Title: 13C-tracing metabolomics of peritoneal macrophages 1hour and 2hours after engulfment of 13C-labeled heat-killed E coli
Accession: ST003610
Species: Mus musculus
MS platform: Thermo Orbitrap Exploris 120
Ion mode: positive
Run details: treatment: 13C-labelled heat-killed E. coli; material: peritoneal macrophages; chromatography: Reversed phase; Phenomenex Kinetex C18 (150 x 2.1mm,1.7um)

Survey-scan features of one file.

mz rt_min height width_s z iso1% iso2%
124.087 2.02 4.1e5 1 - - -
302.305 2.02 3.7e5 2 1 16 -
110.071 2.02 2.8e5 1 - - -
140.082 2.02 1.8e5 1 - - -
115.050 2.02 1.2e5 1 - - -
103.087 2.02 1.1e5 1 - - -
837.548 2.02 7.0e4 14 - - -
136.022 2.02 6.0e4 4 - - -
341.157 2.02 5.9e4 3 - - -
425.251 2.02 5.1e4 6 - - -
225.185 2.02 5.1e4 10 - - -
786.528 2.02 4.2e4 2 - - -
272.258 2.02 4.4e5 2 1 18 -
140.068 2.02 1.1e5 9 - - -
385.183 2.02 9.5e4 2 - - -
526.294 2.02 6.5e4 2 - - -
294.939 2.02 5.2e4 11 - - -
399.348 2.02 4.7e4 7 - - -
309.131 2.02 4.2e4 1 - - -
812.544 2.03 3.1e5 19 1 52 -
416.337 2.03 2.3e5 1 1 23 -
270.316 2.03 1.6e5 2 - - -
261.110 2.03 1.4e5 2 - - -
294.240 2.03 8.2e4 2 - - -
381.243 2.03 5.6e4 9 - - -
478.293 2.03 4.9e4 5 - - -
265.177 2.03 4.1e4 3 - - -
228.196 2.03 8.3e5 2 1 14 -
250.178 2.03 5.6e5 2 1 13 -
282.279 2.03 4.8e5 2 1 21 -
788.544 2.03 2.9e5 19 - - -
397.324 2.03 1.7e5 9 - - -
351.214 2.03 1.2e5 8 - - -
836.544 2.03 1.1e5 17 - - -
269.211 2.03 6.4e4 13 - - -
273.254 2.03 5.5e4 2 - - -
247.227 2.03 5.3e4 4 - - -
214.253 2.03 5.2e4 6 - - -
295.190 2.03 4.3e4 3 - - -
372.311 2.04 5.5e5 2 1 19 -
374.326 2.04 1.6e5 2 - - -
340.357 2.04 1.3e5 3 - - -
337.235 2.04 7.4e4 6 - - -
784.513 2.04 4.8e4 12 - - -
293.172 2.04 4.0e4 4 - - -
839.563 2.04 6.1e4 14 - - -
173.154 2.04 5.6e4 6 - - -
834.527 2.04 5.1e4 9 1 72 -
224.992 2.04 4.2e4 16 - - -
191.164 2.05 1.5e5 2 - - -
354.932 2.05 8.0e4 21 - - -
223.064 2.05 1.9e5 1 - - -
442.353 2.05 6.3e4 2 - - -
284.295 2.05 6.1e4 2 - - -
255.159 2.05 5.9e4 1 - - -
409.162 2.06 5.5e5 2 1 24 -
387.180 2.06 3.1e5 1 1 28 -
404.207 2.06 2.1e5 1 1 25 -
425.136 2.06 1.0e5 1 - - -
616.177 2.06 9.9e4 5 1 42 -
301.075 2.06 3.5e5 2 1 17 -
342.373 2.06 1.5e5 5 1 25 -
398.327 2.06 1.4e5 3 - - -
216.923 2.06 5.2e4 10 - - -
304.300 2.07 9.0e5 2 1 21 -
203.201 2.07 1.8e5 2 - - -
151.075 2.07 1.7e5 2 - - -
210.185 2.07 9.1e4 2 - - -
185.190 2.07 7.8e4 2 - - -
213.600 2.07 5.5e4 1 - - -
177.164 2.07 4.2e4 2 - - -
376.306 2.07 2.2e5 2 - - -
375.212 2.07 1.8e5 2 - - -
277.216 2.07 1.4e5 2 - - -
369.204 2.07 1.1e5 2 - - -
530.324 2.07 9.2e4 4 - - -
211.133 2.07 8.0e4 1 - - -
470.309 2.07 7.8e4 2 - - -
348.274 2.07 7.6e4 2 - - -
387.168 2.07 6.2e4 1 - - -
385.168 2.07 5.9e4 1 - - -
792.555 2.07 5.5e4 4 - - -
385.333 2.07 4.6e4 6 - - -
767.434 2.07 2.9e5 1 1 43 -
192.138 2.07 1.2e5 2 - - -
411.189 2.07 5.8e4 1 - - -
249.146 2.07 4.5e4 3 - - -
909.547 2.07 3.9e4 12 - - -
255.232 2.08 1.5e5 6 - - -
386.327 2.08 1.1e5 2 - - -
601.375 2.08 7.2e4 3 2 86 -
417.218 2.08 6.0e4 1 - - -
223.169 2.08 5.0e4 4 - - -
703.544 2.08 4.6e4 8 - - -
371.327 2.08 7.6e5 2 1 25 -
546.488 2.08 2.4e5 12 - - -
258.279 2.08 1.8e5 3 - - -
807.573 2.08 1.3e5 18 - - -
78.287 2.08 1.3e5 20 - - -
579.362 2.08 1.2e5 2 2 58 -
